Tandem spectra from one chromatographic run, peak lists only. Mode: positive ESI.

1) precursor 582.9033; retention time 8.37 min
{115.1119, 2}; {117.0933, 3}; {149.0963, 5}; {167.1079, 4}; {173.1538, 5}; {195.1041, 4}; {275.1621, 3}; {293.1750, 4}; {331.2093, 2}; {343.2213, 2}; {369.2625, 2}; {371.2405, 4}; {563.3795, 3}; {582.9030, 100}

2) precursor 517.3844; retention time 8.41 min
{99.0442, 4}; {109.0977, 7}; {123.0393, 4}; {170.1050, 4}; {182.0905, 4}; {195.9698, 5}; {235.1323, 12}; {237.1384, 5}; {253.9367, 4}; {261.1457, 100}; {262.1487, 17}; {514.4147, 6}; {515.3569, 8}; {517.3851, 31}

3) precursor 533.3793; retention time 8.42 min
{162.1435, 2}; {170.9945, 2}; {173.1365, 3}; {179.0798, 3}; {183.1373, 3}; {209.0812, 2}; {209.1416, 3}; {249.1113, 4}; {277.1440, 4}; {279.1562, 2}; {313.2371, 2}; {317.1380, 2}; {493.3626, 3}; {533.3809, 100}

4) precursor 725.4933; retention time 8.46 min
{87.0435, 100}; {117.0902, 52}; {124.0828, 42}; {175.1293, 43}; {191.1105, 50}; {203.1284, 44}; {227.2011, 56}; {261.1644, 54}; {281.2484, 46}; {313.1936, 44}; {401.2302, 68}; {475.2853, 63}; {723.4814, 70}; {723.5771, 51}

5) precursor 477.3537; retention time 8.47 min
{109.1038, 11}; {137.0903, 8}; {174.0705, 9}; {188.1104, 8}; {460.3396, 8}; {475.3271, 5}; {475.3977, 5}; {477.3535, 100}

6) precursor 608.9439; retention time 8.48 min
{115.1078, 36}; {117.0926, 100}; {171.1356, 41}; {173.1540, 83}; {231.1960, 52}; {233.1739, 38}; {275.1577, 42}; {311.2153, 38}; {371.2398, 51}; {429.2822, 35}; {485.3544, 36}; {551.3763, 39}; {563.3823, 38}; {605.4421, 34}

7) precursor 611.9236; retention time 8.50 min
{115.1101, 3}; {117.0901, 3}; {145.0991, 3}; {171.1380, 4}; {173.1530, 4}; {284.2667, 4}; {311.2281, 3}; {333.1666, 8}; {371.2431, 3}; {445.3115, 3}; {447.3127, 5}; {503.3515, 3}; {609.5052, 3}; {611.9241, 100}

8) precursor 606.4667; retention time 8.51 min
{117.0901, 35}; {173.1529, 100}; {175.1339, 19}; {233.1752, 24}; {255.2305, 27}; {311.2206, 28}; {333.1688, 22}; {369.2561, 24}; {371.2400, 38}; {429.2854, 45}; {482.3719, 18}; {487.3244, 46}; {601.4341, 21}; {604.4233, 39}

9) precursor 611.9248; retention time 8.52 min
{109.1012, 2}; {115.1099, 3}; {131.0905, 2}; {151.0751, 2}; {173.1533, 4}; {255.2311, 2}; {256.1566, 2}; {313.1938, 3}; {411.3644, 4}; {543.3885, 3}; {563.3774, 3}; {609.4434, 2}; {609.5043, 3}; {611.9242, 100}

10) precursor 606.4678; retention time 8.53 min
{115.1122, 30}; {117.0910, 21}; {173.1539, 100}; {175.1354, 20}; {231.1950, 41}; {255.2336, 21}; {311.2179, 19}; {331.2054, 20}; {369.2607, 21}; {389.2463, 28}; {505.3290, 39}; {563.3691, 25}; {603.4326, 28}; {604.4195, 29}

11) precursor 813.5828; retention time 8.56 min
{117.0922, 68}; {157.1241, 58}; {175.1321, 54}; {189.1111, 52}; {227.1266, 55}; {233.1772, 73}; {277.1834, 54}; {283.2654, 64}; {441.2952, 60}; {447.2928, 52}; {458.3384, 52}; {539.3356, 56}; {621.4173, 85}; {811.5546, 100}

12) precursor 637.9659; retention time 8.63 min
{115.1113, 41}; {173.1532, 100}; {211.0931, 18}; {231.1910, 26}; {255.2307, 57}; {281.2515, 23}; {283.2636, 32}; {309.2798, 28}; {311.2198, 18}; {369.2575, 21}; {387.2695, 22}; {429.2804, 24}; {635.4510, 68}; {636.4562, 19}

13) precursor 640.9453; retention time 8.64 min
{173.1544, 8}; {255.2321, 26}; {256.2346, 5}; {281.2469, 3}; {283.2650, 5}; {309.2791, 2}; {369.2639, 3}; {411.3645, 3}; {427.3096, 3}; {485.3503, 3}; {621.4178, 3}; {637.4425, 3}; {638.4522, 3}; {640.9456, 100}

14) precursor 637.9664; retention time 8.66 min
{115.1118, 49}; {117.0911, 25}; {173.1552, 100}; {175.1320, 28}; {231.1954, 52}; {233.1754, 47}; {255.2310, 45}; {283.2626, 23}; {311.2188, 20}; {369.2584, 25}; {371.2438, 28}; {505.3308, 21}; {635.4509, 36}; {636.4516, 27}

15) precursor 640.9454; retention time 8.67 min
{115.1099, 2}; {173.1533, 5}; {227.2018, 1}; {231.1966, 2}; {255.2333, 7}; {283.2633, 2}; {309.2758, 2}; {311.2172, 3}; {331.2006, 1}; {371.2436, 3}; {429.2804, 2}; {430.2802, 1}; {638.5699, 2}; {640.9454, 100}

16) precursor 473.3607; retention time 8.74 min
{97.0650, 6}; {109.1031, 7}; {111.0807, 7}; {123.0813, 6}; {123.1147, 7}; {154.0934, 7}; {170.0236, 7}; {191.1028, 23}; {257.1936, 6}; {283.1667, 7}; {293.1693, 6}; {327.2532, 12}; {471.3328, 15}; {473.3613, 100}

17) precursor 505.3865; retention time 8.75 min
{171.1170, 6}; {255.2227, 5}; {289.0981, 7}; {293.1386, 7}; {293.2137, 8}; {341.1184, 6}; {458.2694, 5}; {461.2892, 7}; {471.3383, 6}; {502.3908, 8}; {503.2844, 8}; {503.3800, 5}; {505.3881, 100}

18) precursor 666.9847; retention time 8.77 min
{117.0922, 12}; {133.0852, 15}; {171.1381, 100}; {173.1534, 32}; {233.0774, 11}; {233.1745, 15}; {255.2296, 15}; {281.2442, 14}; {283.2647, 40}; {284.2716, 13}; {309.2805, 25}; {310.2809, 10}; {387.2704, 10}; {663.4723, 14}

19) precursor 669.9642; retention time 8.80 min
{115.1114, 4}; {171.1381, 8}; {172.1406, 3}; {173.1532, 6}; {174.1572, 2}; {283.2632, 2}; {369.2624, 3}; {371.2371, 2}; {411.3628, 2}; {417.2242, 6}; {429.2809, 2}; {515.3597, 2}; {667.4384, 2}; {669.9654, 100}

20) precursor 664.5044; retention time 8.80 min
{115.1113, 36}; {117.0903, 24}; {171.1372, 75}; {173.1539, 100}; {175.1347, 18}; {233.1759, 29}; {255.2318, 23}; {283.2635, 26}; {309.2813, 32}; {369.2588, 24}; {371.2424, 17}; {377.2116, 17}; {661.4627, 33}; {662.4668, 25}

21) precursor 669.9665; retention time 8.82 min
{115.1125, 2}; {117.0875, 1}; {173.1562, 5}; {174.1591, 2}; {289.2374, 1}; {311.2213, 3}; {313.1954, 1}; {371.2389, 3}; {387.2703, 2}; {417.2202, 2}; {429.2809, 2}; {445.3137, 2}; {487.3253, 1}; {669.9668, 100}

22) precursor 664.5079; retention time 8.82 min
{115.1123, 32}; {117.0905, 43}; {173.1533, 100}; {175.1330, 19}; {231.1977, 30}; {233.1747, 17}; {255.2317, 19}; {283.2644, 22}; {309.2766, 21}; {369.2593, 20}; {371.2395, 22}; {429.2819, 23}; {661.4642, 22}; {662.4700, 30}

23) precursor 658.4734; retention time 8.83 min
{115.1121, 29}; {117.0926, 26}; {173.1536, 100}; {231.1899, 28}; {233.1767, 29}; {311.2227, 22}; {371.2401, 44}; {377.2317, 21}; {401.2266, 21}; {427.3044, 19}; {487.3248, 18}; {543.3920, 19}; {656.4722, 17}; {658.4719, 33}

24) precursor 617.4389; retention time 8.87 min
{195.0981, 6}; {227.1995, 7}; {331.2170, 6}; {333.1649, 21}; {347.2220, 7}; {361.2334, 6}; {363.1820, 5}; {363.2167, 9}; {411.3534, 6}; {540.0076, 8}; {615.4253, 8}; {615.4569, 12}; {615.5771, 9}; {617.4359, 100}

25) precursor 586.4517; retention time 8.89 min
{117.0897, 7}; {277.1480, 6}; {301.1409, 26}; {302.1445, 6}; {317.1695, 12}; {319.1834, 6}; {327.1937, 7}; {329.2094, 10}; {347.2179, 6}; {397.3508, 8}; {398.3515, 8}; {411.3614, 100}; {412.3647, 39}; {413.3637, 6}

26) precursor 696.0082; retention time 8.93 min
{115.1110, 56}; {117.0928, 61}; {173.1529, 100}; {174.1566, 49}; {175.1331, 33}; {231.1982, 69}; {233.1704, 33}; {269.2489, 71}; {369.2643, 33}; {387.2676, 34}; {429.2773, 56}; {693.4652, 49}; {693.5126, 37}; {694.4828, 58}

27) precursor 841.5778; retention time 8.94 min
{87.0452, 100}; {117.0929, 24}; {145.0880, 28}; {203.1302, 36}; {283.2622, 88}; {319.2099, 24}; {331.1803, 25}; {341.1911, 29}; {359.2091, 24}; {417.2451, 32}; {838.5371, 26}; {839.5773, 35}; {839.6587, 44}; {841.5760, 95}

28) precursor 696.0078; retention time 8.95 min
{115.1121, 29}; {117.0913, 22}; {173.1537, 100}; {231.1955, 32}; {233.1758, 14}; {255.1584, 17}; {311.2182, 17}; {369.2610, 15}; {371.2390, 14}; {429.2841, 14}; {503.3619, 14}; {543.3915, 16}; {561.3912, 16}; {693.4844, 13}

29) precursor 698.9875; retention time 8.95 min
{115.1112, 4}; {117.0939, 2}; {173.1533, 7}; {231.1955, 3}; {311.2231, 2}; {369.2609, 2}; {370.2669, 2}; {371.2407, 2}; {387.2706, 3}; {417.2261, 4}; {545.4197, 2}; {696.9833, 2}; {697.4597, 2}; {698.9868, 100}

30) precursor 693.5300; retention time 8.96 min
{115.1110, 30}; {117.0918, 34}; {173.1536, 100}; {175.1337, 30}; {231.1957, 40}; {233.1749, 31}; {241.2173, 24}; {269.2491, 30}; {309.2773, 34}; {369.2635, 30}; {371.2411, 21}; {427.3027, 15}; {601.4327, 13}; {691.5062, 37}

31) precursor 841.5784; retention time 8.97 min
{87.0428, 100}; {117.0936, 23}; {203.1281, 63}; {233.1773, 21}; {258.1620, 20}; {283.2635, 80}; {319.2138, 21}; {341.1957, 20}; {487.3083, 20}; {585.4337, 23}; {838.5476, 29}; {839.5577, 36}; {839.6514, 49}; {841.5731, 94}

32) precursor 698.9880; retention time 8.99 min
{115.1118, 2}; {117.0904, 1}; {173.1547, 7}; {174.1559, 2}; {231.1941, 2}; {311.2203, 2}; {369.2632, 2}; {371.2406, 2}; {417.2259, 2}; {427.3029, 2}; {429.2827, 2}; {445.3104, 2}; {543.3886, 2}; {698.9877, 100}

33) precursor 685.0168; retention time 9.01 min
{115.1114, 14}; {117.0934, 9}; {173.1539, 43}; {174.1562, 9}; {357.2289, 9}; {369.2666, 12}; {401.2300, 100}; {402.2351, 25}; {403.2375, 14}; {429.2696, 34}; {445.3110, 9}; {487.3318, 10}; {682.0169, 11}; {683.4807, 28}

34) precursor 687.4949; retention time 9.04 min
{115.1118, 12}; {117.0911, 14}; {173.1539, 27}; {261.1449, 16}; {377.2353, 16}; {401.2303, 100}; {402.2315, 23}; {403.2072, 13}; {403.2467, 15}; {429.2660, 40}; {431.2823, 14}; {559.3834, 16}; {685.5006, 69}; {687.5049, 33}

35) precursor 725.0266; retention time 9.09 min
{115.1116, 45}; {117.0918, 40}; {173.1533, 100}; {175.1310, 19}; {199.1701, 56}; {200.1720, 24}; {231.1963, 17}; {289.2407, 18}; {370.2632, 18}; {371.2353, 15}; {387.2755, 14}; {427.3072, 13}; {485.3367, 17}; {723.5179, 15}

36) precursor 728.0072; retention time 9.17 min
{115.1112, 3}; {171.1380, 12}; {172.1431, 2}; {173.1544, 9}; {231.1946, 2}; {262.2520, 4}; {311.2160, 2}; {369.2604, 2}; {371.2433, 2}; {429.2854, 2}; {445.2636, 2}; {445.3137, 2}; {725.5890, 4}; {728.0071, 100}

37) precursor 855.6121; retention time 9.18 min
{117.0925, 8}; {133.0850, 13}; {177.1136, 8}; {255.2317, 100}; {256.2364, 24}; {281.2503, 6}; {283.2645, 80}; {284.2685, 27}; {333.1877, 10}; {334.1943, 6}; {377.2166, 6}; {421.2434, 7}; {853.6622, 9}; {855.6140, 16}

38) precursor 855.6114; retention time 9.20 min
{133.0860, 14}; {175.1328, 6}; {177.1129, 10}; {221.1342, 7}; {255.2326, 100}; {256.2364, 29}; {257.2369, 6}; {283.2629, 54}; {284.2656, 11}; {333.1884, 10}; {421.2431, 7}; {853.5603, 7}; {853.6173, 12}; {855.6013, 21}

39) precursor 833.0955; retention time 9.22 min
{133.0842, 16}; {177.1143, 7}; {255.2316, 75}; {256.2351, 29}; {257.2399, 5}; {283.2634, 100}; {284.2671, 17}; {309.2776, 8}; {333.1872, 8}; {377.2084, 9}; {829.5876, 6}; {830.5960, 5}; {831.1164, 6}; {833.1013, 10}

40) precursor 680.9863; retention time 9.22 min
{89.0608, 4}; {119.0858, 4}; {127.1124, 5}; {133.0853, 6}; {171.1379, 100}; {172.1416, 10}; {177.1142, 4}; {290.1718, 4}; {371.2420, 5}; {399.2128, 8}; {401.2316, 8}; {551.3157, 5}; {615.4940, 4}; {678.4122, 5}

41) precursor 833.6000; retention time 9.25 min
{89.0594, 8}; {117.0933, 6}; {133.0860, 9}; {177.1109, 7}; {255.2317, 100}; {256.2355, 25}; {283.2632, 65}; {284.2662, 30}; {309.2820, 7}; {333.1894, 10}; {377.2171, 8}; {831.1336, 5}; {831.5941, 7}; {833.6010, 11}

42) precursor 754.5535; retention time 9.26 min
{115.1110, 25}; {117.0897, 35}; {173.1539, 100}; {174.1568, 21}; {175.1328, 20}; {227.2006, 70}; {231.1965, 29}; {233.1761, 29}; {371.2345, 27}; {411.3640, 17}; {487.3203, 20}; {751.5391, 17}; {751.6005, 57}; {752.6080, 37}

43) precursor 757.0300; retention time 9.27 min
{115.1149, 4}; {117.0917, 2}; {173.1561, 8}; {174.1584, 3}; {231.1959, 3}; {283.2625, 8}; {289.2369, 3}; {313.1993, 2}; {369.2643, 2}; {445.3095, 2}; {485.3441, 2}; {501.2841, 3}; {753.5719, 2}; {757.0295, 100}

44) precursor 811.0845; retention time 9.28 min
{117.0923, 5}; {133.0860, 9}; {177.1112, 12}; {221.1430, 6}; {255.2322, 80}; {256.2356, 14}; {257.2404, 5}; {283.2632, 100}; {284.2678, 37}; {333.1880, 6}; {377.2173, 13}; {421.2401, 4}; {471.3234, 5}; {811.0797, 8}

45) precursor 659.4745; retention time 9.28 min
{171.1076, 15}; {171.1391, 68}; {249.1115, 39}; {289.1692, 12}; {333.1691, 12}; {345.2037, 34}; {361.2348, 15}; {375.2200, 13}; {377.2276, 23}; {401.2289, 16}; {403.2470, 23}; {656.4685, 13}; {657.5095, 34}; {659.4705, 100}

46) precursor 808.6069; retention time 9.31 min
{89.0574, 5}; {113.0636, 4}; {117.0926, 6}; {127.1464, 4}; {227.2032, 5}; {255.2318, 100}; {256.2347, 16}; {281.2483, 5}; {283.2631, 70}; {284.2679, 16}; {333.1917, 11}; {341.3414, 4}; {377.2175, 7}; {427.2682, 4}

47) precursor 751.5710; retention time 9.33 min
{115.1111, 37}; {117.0909, 30}; {173.1537, 100}; {174.1583, 14}; {175.1335, 17}; {227.1994, 20}; {231.1973, 19}; {232.2003, 10}; {233.1759, 25}; {255.1552, 11}; {387.2720, 10}; {427.2998, 11}; {429.2810, 14}; {749.5449, 22}

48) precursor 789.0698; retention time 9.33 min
{133.0851, 5}; {177.1115, 4}; {255.2321, 53}; {256.2353, 10}; {283.2634, 100}; {284.2661, 22}; {309.2795, 6}; {333.1909, 4}; {377.2164, 8}; {501.2900, 5}; {785.5560, 6}; {786.5657, 5}; {787.5662, 7}; {789.0692, 6}

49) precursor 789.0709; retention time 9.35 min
{133.0857, 8}; {177.1143, 4}; {221.1424, 4}; {255.2323, 71}; {256.2357, 15}; {283.2635, 100}; {284.2660, 27}; {333.1892, 7}; {377.2153, 13}; {421.2427, 5}; {757.5364, 5}; {785.5515, 7}; {786.5508, 10}; {789.0689, 6}

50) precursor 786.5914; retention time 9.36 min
{89.0598, 9}; {133.0862, 15}; {177.1134, 10}; {255.2318, 95}; {256.2350, 32}; {283.2642, 100}; {284.2664, 28}; {289.1591, 5}; {377.2139, 6}; {401.2313, 5}; {419.2335, 5}; {501.2805, 6}; {783.5416, 8}; {784.5596, 6}

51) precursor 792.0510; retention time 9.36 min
{255.2326, 73}; {256.2356, 24}; {283.2646, 61}; {284.2679, 15}; {289.1632, 7}; {309.2794, 10}; {333.1882, 9}; {377.2190, 13}; {378.2243, 6}; {421.2376, 6}; {789.0743, 11}; {789.5787, 11}; {790.0763, 5}; {792.0502, 100}

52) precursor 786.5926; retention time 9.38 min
{89.0592, 5}; {133.0857, 11}; {177.1143, 6}; {255.2317, 100}; {256.2343, 24}; {283.2632, 56}; {284.2656, 17}; {299.2600, 5}; {333.1905, 4}; {377.2173, 5}; {486.2774, 4}; {501.2888, 4}; {783.5566, 7}; {784.6234, 5}

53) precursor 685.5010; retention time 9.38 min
{135.1165, 3}; {153.0912, 2}; {269.2491, 3}; {281.2478, 6}; {317.1714, 3}; {401.2299, 100}; {402.2341, 32}; {403.2370, 6}; {431.2746, 5}; {682.5319, 7}; {682.5662, 6}; {683.4828, 6}; {683.5500, 3}; {685.4995, 44}

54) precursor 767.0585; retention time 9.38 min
{89.0583, 5}; {133.0856, 10}; {177.1135, 4}; {255.2321, 38}; {256.2368, 9}; {269.2474, 5}; {283.2633, 100}; {284.2664, 27}; {285.2690, 5}; {377.2125, 6}; {421.2388, 5}; {485.2916, 8}; {764.5208, 4}; {764.8549, 8}

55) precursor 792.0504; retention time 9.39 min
{124.0842, 7}; {133.0852, 7}; {255.2324, 100}; {256.2346, 27}; {283.2623, 32}; {284.2706, 19}; {289.1630, 7}; {309.2779, 25}; {333.1947, 10}; {377.2169, 13}; {421.2396, 9}; {789.0788, 9}; {789.5714, 19}; {792.0519, 89}

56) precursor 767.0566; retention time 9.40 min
{133.0865, 11}; {177.1119, 7}; {255.2319, 66}; {256.2342, 13}; {283.2629, 100}; {284.2662, 19}; {285.2658, 4}; {377.2122, 8}; {378.2177, 6}; {421.2408, 5}; {485.2888, 6}; {764.5209, 6}; {764.5777, 5}; {764.8626, 5}

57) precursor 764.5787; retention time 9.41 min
{117.0918, 5}; {133.0855, 8}; {177.1123, 7}; {221.1419, 5}; {255.2313, 67}; {256.2361, 12}; {269.2493, 5}; {283.2636, 100}; {284.2675, 20}; {377.2166, 5}; {463.2459, 3}; {761.5332, 9}; {762.0369, 8}; {762.5513, 9}

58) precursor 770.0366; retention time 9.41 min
{255.2329, 75}; {256.2347, 19}; {283.2627, 90}; {284.2672, 32}; {285.2697, 16}; {333.1879, 10}; {377.2107, 10}; {421.2354, 8}; {485.2889, 18}; {486.2906, 8}; {487.3030, 8}; {767.0621, 10}; {767.5630, 14}; {770.0367, 100}

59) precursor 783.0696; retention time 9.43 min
{87.0425, 23}; {115.1112, 38}; {117.0894, 44}; {173.1535, 100}; {221.1367, 19}; {231.1942, 46}; {255.2310, 68}; {283.2661, 35}; {311.2147, 20}; {311.2928, 24}; {371.2427, 19}; {429.2801, 34}; {487.3167, 27}; {501.2829, 19}

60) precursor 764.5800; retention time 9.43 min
{117.0907, 7}; {133.0851, 6}; {177.1123, 9}; {255.2319, 100}; {256.2357, 16}; {283.2635, 86}; {284.2675, 18}; {333.1942, 7}; {377.2163, 6}; {421.2388, 4}; {761.5450, 7}; {762.0433, 8}; {762.5541, 5}; {764.5837, 5}

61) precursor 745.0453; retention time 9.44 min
{133.0853, 5}; {177.1142, 4}; {199.0953, 4}; {255.2317, 27}; {256.2338, 6}; {283.2634, 100}; {284.2663, 23}; {285.2672, 6}; {309.2802, 11}; {333.1896, 6}; {377.2154, 6}; {421.2416, 5}; {501.3050, 3}; {745.0395, 5}

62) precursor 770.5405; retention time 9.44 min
{173.1530, 11}; {255.2323, 100}; {256.2342, 38}; {262.2538, 11}; {283.2627, 60}; {284.2664, 22}; {309.2777, 11}; {333.1867, 13}; {377.2145, 15}; {485.2896, 11}; {513.3199, 13}; {767.5515, 11}; {768.5571, 14}; {770.5336, 75}

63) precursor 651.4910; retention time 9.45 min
{133.1005, 11}; {269.2482, 15}; {309.2788, 10}; {397.2593, 11}; {475.1637, 9}; {504.3711, 9}; {648.0960, 11}; {648.3876, 10}; {648.4412, 11}; {648.4829, 22}; {648.7693, 17}; {649.1152, 9}; {649.5363, 100}; {651.4905, 89}

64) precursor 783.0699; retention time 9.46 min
{115.1117, 33}; {117.0902, 26}; {173.1544, 100}; {174.1568, 14}; {199.1707, 15}; {214.1545, 15}; {231.1966, 23}; {233.1759, 18}; {283.2647, 29}; {307.2470, 13}; {309.2779, 25}; {347.2782, 14}; {371.2419, 13}; {429.2785, 23}

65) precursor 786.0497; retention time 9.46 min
{115.1108, 5}; {173.1544, 15}; {255.1568, 4}; {255.2323, 7}; {283.2624, 8}; {311.2957, 4}; {371.2401, 3}; {429.2791, 4}; {501.2848, 5}; {782.5436, 7}; {783.0458, 5}; {783.5492, 5}; {784.0535, 4}; {786.0501, 100}

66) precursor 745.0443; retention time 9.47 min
{133.0849, 4}; {177.1128, 9}; {178.1149, 3}; {255.2321, 67}; {256.2357, 19}; {283.2634, 100}; {284.2670, 25}; {309.2784, 5}; {333.1893, 6}; {377.2186, 5}; {421.2442, 5}; {471.2889, 4}; {742.5240, 4}; {745.0394, 4}

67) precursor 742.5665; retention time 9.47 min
{89.0594, 6}; {133.0853, 6}; {177.1105, 4}; {255.2323, 64}; {256.2372, 10}; {283.2639, 100}; {284.2666, 21}; {285.2699, 4}; {377.2143, 5}; {421.2419, 5}; {485.2882, 5}; {739.5305, 13}; {740.0229, 10}; {740.5310, 5}

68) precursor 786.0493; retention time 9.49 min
{117.0904, 4}; {173.1531, 14}; {199.1685, 13}; {231.1951, 7}; {371.2396, 4}; {387.2693, 4}; {486.3423, 4}; {501.2809, 3}; {503.3472, 3}; {549.4063, 4}; {782.5419, 4}; {783.0472, 10}; {783.5579, 6}; {786.0493, 100}

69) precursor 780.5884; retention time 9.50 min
{115.1114, 45}; {117.0905, 29}; {173.1536, 100}; {174.1567, 16}; {175.1364, 23}; {199.1700, 60}; {231.1950, 22}; {233.1744, 18}; {281.2461, 26}; {309.2802, 80}; {310.2822, 22}; {429.2870, 24}; {778.5696, 18}; {780.5790, 18}

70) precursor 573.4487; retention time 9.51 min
{219.9481, 6}; {227.2000, 15}; {233.1145, 100}; {234.1179, 27}; {261.1458, 16}; {263.1630, 51}; {264.1699, 18}; {283.2604, 11}; {289.1749, 7}; {291.1913, 34}; {292.1932, 8}; {358.9977, 8}; {571.4581, 18}; {573.4485, 34}

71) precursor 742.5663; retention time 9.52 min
{89.0599, 5}; {121.1015, 4}; {133.0869, 8}; {177.1127, 8}; {255.2323, 100}; {256.2372, 19}; {283.2630, 50}; {284.2657, 12}; {333.1864, 4}; {377.2130, 5}; {485.2900, 6}; {739.5232, 11}; {740.0266, 5}; {740.5312, 5}

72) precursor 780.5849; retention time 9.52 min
{115.1105, 57}; {117.0905, 24}; {173.1534, 88}; {175.1316, 16}; {199.1691, 31}; {231.1947, 15}; {233.1774, 21}; {281.2480, 65}; {309.2790, 100}; {310.2776, 30}; {333.1889, 16}; {371.2495, 19}; {429.2792, 21}; {778.5869, 20}

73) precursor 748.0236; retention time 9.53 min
{87.0426, 6}; {255.2320, 100}; {256.2365, 29}; {257.2411, 7}; {281.2465, 7}; {283.2636, 48}; {284.2676, 12}; {309.2766, 12}; {310.2813, 6}; {333.1897, 9}; {377.2134, 17}; {745.0392, 7}; {745.5477, 8}; {748.0242, 90}

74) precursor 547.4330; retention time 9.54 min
{93.0974, 1}; {121.1031, 1}; {133.0986, 1}; {149.1354, 1}; {151.0115, 1}; {159.1176, 3}; {160.1288, 1}; {217.1193, 2}; {263.1625, 100}; {264.1664, 17}; {265.1690, 6}; {285.1304, 1}; {298.3551, 1}; {547.4312, 13}

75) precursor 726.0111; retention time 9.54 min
{133.0863, 9}; {177.1176, 8}; {255.2324, 87}; {256.2352, 19}; {283.2645, 87}; {284.2652, 26}; {333.1908, 7}; {375.2018, 5}; {377.2134, 13}; {421.2423, 7}; {422.2443, 5}; {469.2947, 6}; {723.5657, 7}; {726.0118, 100}

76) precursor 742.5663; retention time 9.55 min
{133.0863, 8}; {177.1100, 6}; {199.1691, 18}; {255.2323, 100}; {256.2382, 25}; {283.2631, 15}; {284.2648, 6}; {377.2096, 5}; {429.2639, 5}; {485.2863, 6}; {739.4360, 6}; {739.5309, 10}; {740.0239, 11}; {740.5280, 8}

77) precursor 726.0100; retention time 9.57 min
{89.0607, 5}; {117.0923, 5}; {255.2321, 100}; {256.2355, 21}; {283.2634, 52}; {284.2669, 16}; {289.1679, 6}; {333.1902, 7}; {375.1988, 4}; {377.2117, 17}; {417.2371, 5}; {421.2433, 12}; {701.3821, 5}; {726.0119, 83}

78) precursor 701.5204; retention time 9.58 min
{89.0597, 5}; {255.2316, 28}; {256.2326, 8}; {283.2631, 100}; {284.2670, 24}; {285.2684, 8}; {309.2775, 8}; {361.1930, 5}; {377.2169, 6}; {401.2285, 9}; {421.2449, 6}; {698.4695, 6}; {699.5128, 15}; {701.5234, 10}

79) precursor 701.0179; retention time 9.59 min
{133.0857, 6}; {255.2318, 50}; {256.2356, 12}; {283.2633, 100}; {284.2658, 20}; {309.2794, 8}; {361.2317, 6}; {377.2144, 7}; {401.2290, 15}; {421.2423, 4}; {697.4790, 5}; {697.9813, 8}; {698.4755, 8}; {699.5162, 7}

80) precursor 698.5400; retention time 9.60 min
{133.0861, 4}; {177.1147, 5}; {199.1697, 13}; {255.2318, 56}; {256.2365, 8}; {283.2634, 100}; {284.2674, 18}; {285.2717, 4}; {333.1866, 10}; {377.2164, 8}; {401.2326, 16}; {421.2404, 4}; {695.5067, 7}; {696.0043, 4}

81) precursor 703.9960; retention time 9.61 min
{97.1008, 8}; {255.2322, 66}; {256.2337, 13}; {281.2508, 6}; {283.2618, 96}; {284.2675, 31}; {309.2790, 9}; {310.2814, 5}; {333.1879, 9}; {377.2133, 11}; {421.2413, 6}; {701.5071, 7}; {702.4761, 7}; {703.9968, 100}

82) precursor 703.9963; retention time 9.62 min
{255.2322, 91}; {256.2365, 34}; {283.2624, 93}; {284.2678, 16}; {309.2802, 9}; {310.2845, 6}; {333.1886, 7}; {377.2152, 9}; {417.2610, 7}; {419.2282, 5}; {421.2370, 7}; {613.3318, 5}; {701.5178, 7}; {703.9987, 100}

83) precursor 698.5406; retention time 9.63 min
{89.0605, 5}; {133.0855, 8}; {177.1140, 6}; {199.1704, 7}; {255.2319, 100}; {256.2356, 19}; {283.2628, 85}; {284.2659, 20}; {289.1629, 4}; {333.1893, 8}; {377.2137, 13}; {401.2292, 6}; {421.2451, 5}; {695.9905, 5}

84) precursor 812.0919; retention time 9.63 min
{115.1110, 23}; {117.0907, 29}; {171.1384, 87}; {173.1528, 100}; {185.1346, 31}; {214.1541, 22}; {227.1996, 50}; {228.2039, 23}; {231.1935, 27}; {243.1707, 27}; {283.2618, 36}; {307.2646, 36}; {429.2859, 34}; {809.6496, 22}

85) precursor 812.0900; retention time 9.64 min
{115.1107, 57}; {117.0908, 38}; {173.1542, 100}; {174.1568, 35}; {185.1331, 22}; {227.1999, 37}; {231.1949, 26}; {233.1734, 20}; {269.2449, 25}; {283.2622, 19}; {307.2610, 20}; {369.2638, 25}; {427.3020, 19}; {809.5898, 26}

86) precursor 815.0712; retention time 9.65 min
{115.1106, 9}; {157.1210, 4}; {173.1539, 16}; {214.1554, 4}; {231.1954, 5}; {233.1745, 4}; {269.2477, 11}; {297.2802, 5}; {307.2598, 6}; {311.2263, 5}; {501.2834, 5}; {621.4144, 4}; {812.5932, 5}; {815.0715, 100}

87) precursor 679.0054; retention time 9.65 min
{133.0861, 4}; {177.1102, 4}; {255.2321, 34}; {269.2469, 8}; {283.2633, 100}; {284.2667, 19}; {285.2726, 7}; {295.2626, 4}; {377.2129, 9}; {421.2473, 4}; {675.5107, 5}; {676.4725, 5}; {676.5159, 5}; {677.4135, 7}

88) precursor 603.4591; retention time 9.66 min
{81.0694, 8}; {181.1217, 7}; {261.0853, 7}; {261.1473, 100}; {262.1501, 12}; {263.1616, 33}; {275.1587, 8}; {309.2806, 10}; {345.2081, 11}; {347.2178, 57}; {348.1237, 8}; {348.2264, 10}; {475.3797, 7}; {601.4788, 35}

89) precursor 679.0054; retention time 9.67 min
{89.0581, 9}; {133.0870, 9}; {177.1128, 6}; {255.2319, 78}; {256.2354, 11}; {269.2493, 15}; {283.2640, 100}; {284.2665, 26}; {285.2701, 6}; {333.1900, 7}; {377.2154, 11}; {421.2402, 7}; {676.5180, 6}; {677.4055, 7}

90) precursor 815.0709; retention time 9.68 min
{115.1100, 6}; {117.0926, 5}; {173.1543, 14}; {174.1580, 3}; {231.1956, 10}; {243.1726, 3}; {269.2487, 7}; {311.2191, 5}; {387.2711, 3}; {487.3206, 4}; {532.3255, 4}; {735.5261, 3}; {812.6032, 4}; {815.0723, 100}

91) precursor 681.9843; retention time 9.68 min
{151.1107, 9}; {207.1456, 6}; {255.2324, 78}; {256.2326, 15}; {263.1578, 6}; {283.2638, 100}; {284.2677, 29}; {285.2700, 9}; {333.1862, 12}; {377.2120, 12}; {385.2395, 6}; {399.2168, 10}; {679.4957, 6}; {681.9860, 91}

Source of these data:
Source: Homo sapiens
Mass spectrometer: maXis
This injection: treatment: immunosuppressant therapy after organ transplant; clinical group: transplant recipients, chronic illness; extract: methanol 100%; material: face skin swab; time: clinic visit; method: reverse phase C18, ESI positive, maXis Impact HD; side: Right
Study: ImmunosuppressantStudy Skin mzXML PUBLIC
